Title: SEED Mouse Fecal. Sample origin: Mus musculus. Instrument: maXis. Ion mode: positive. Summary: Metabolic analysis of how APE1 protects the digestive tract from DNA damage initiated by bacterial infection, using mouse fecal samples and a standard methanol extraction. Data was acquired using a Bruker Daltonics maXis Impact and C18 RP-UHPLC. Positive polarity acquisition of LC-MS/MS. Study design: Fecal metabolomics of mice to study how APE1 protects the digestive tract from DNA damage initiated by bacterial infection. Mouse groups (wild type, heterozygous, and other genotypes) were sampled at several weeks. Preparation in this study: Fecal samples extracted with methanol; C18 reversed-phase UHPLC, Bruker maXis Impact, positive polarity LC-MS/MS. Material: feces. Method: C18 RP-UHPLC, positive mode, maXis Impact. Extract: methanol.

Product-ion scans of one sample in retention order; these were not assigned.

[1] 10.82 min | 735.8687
big peaks, 33-100% at m/z 735.867.
small peaks, 0-8% at m/z 709.505, 687.838, 687.501, 687.168, 686.831, 679.494, 621.448, 511.355, 505.358, 482.334, 453.314, 447.315, 438.809, 438.308, 424.289, 409.288, 389.269, 175.141, 157.130, 117.096, 115.081.

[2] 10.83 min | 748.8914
big peaks, 33-100% at m/z 745.871, 745.534, 745.198, 679.492, 621.445, 533.372, 505.356, 504.349, 447.313, 446.304, 438.308, 117.096.
mid-size peaks, 8-33% at m/z 746.205, 737.534, 563.404, 562.396, 475.326, 467.329, 417.283, 409.285, 388.263, 175.140.

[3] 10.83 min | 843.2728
big peaks, 33-100% at m/z 843.272.
small peaks, 0-8% at m/z 841.618, 813.583, 563.382, 409.282, 175.141, 157.130, 117.097, 99.085.

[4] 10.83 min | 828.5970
big peaks, 33-100% at m/z 828.596.
small peaks, 0-8% at m/z 780.224, 779.894, 779.561, 548.376, 490.337, 157.129, 117.097, 99.086.

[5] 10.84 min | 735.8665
big peaks, 33-100% at m/z 735.866.
small peaks, 0-8% at m/z 709.502, 687.833, 687.500, 687.164, 686.831, 679.493, 569.402, 511.359, 505.360, 496.351, 482.333, 467.330, 453.313, 447.310, 424.292, 409.285, 395.268, 389.268, 380.264, 175.141, 117.096.

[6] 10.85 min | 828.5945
big peaks, 33-100% at m/z 828.594.
small peaks, 0-8% at m/z 779.892, 157.129.

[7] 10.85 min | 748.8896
big peaks, 33-100% at m/z 746.198, 745.870, 745.530, 745.199, 737.533, 679.491, 621.445, 591.411, 563.402, 562.396, 533.371, 505.357, 504.348, 475.327, 467.331, 447.314, 446.304, 438.308, 409.286, 389.267, 117.096.
mid-size peaks, 8-33% at m/z 417.282.

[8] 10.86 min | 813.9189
big peaks, 33-100% at m/z 813.918.
small peaks, 0-8% at m/z 811.587, 810.814, 810.568, 810.323, 765.888, 765.551, 765.218, 764.881, 475.325, 446.301, 175.141, 117.096, 99.085.

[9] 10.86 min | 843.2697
big peaks, 33-100% at m/z 843.271.
small peaks, 0-8% at m/z 841.617, 828.592, 813.578, 799.575, 799.245, 798.911, 795.578, 737.529, 679.497, 643.442, 621.447, 585.396, 563.395, 556.373, 469.311, 175.138, 117.096, 99.085.

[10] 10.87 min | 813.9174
big peaks, 33-100% at m/z 813.916.
small peaks, 0-8% at m/z 811.568, 810.560, 765.548, 765.215, 764.878, 475.325, 468.318, 133.092, 117.096, 115.080.

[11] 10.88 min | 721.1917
big peaks, 33-100% at m/z 721.188.
mid-size peaks, 8-33% at m/z 719.003, 718.752, 718.501.
small peaks, 0-8% at m/z 719.504, 719.254, 679.488, 563.400, 505.356, 489.340, 460.318, 447.311, 438.307, 433.295, 431.296, 409.285, 233.184, 175.141, 157.129, 117.096, 115.080, 99.085.

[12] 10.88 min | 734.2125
big peaks, 33-100% at m/z 709.502, 687.498, 687.164, 686.830, 679.489, 621.446, 540.376, 511.356, 505.356, 496.351, 482.333, 467.329, 453.311, 447.309, 438.307, 424.291, 419.280, 409.283, 389.268, 380.260, 175.139, 117.096.
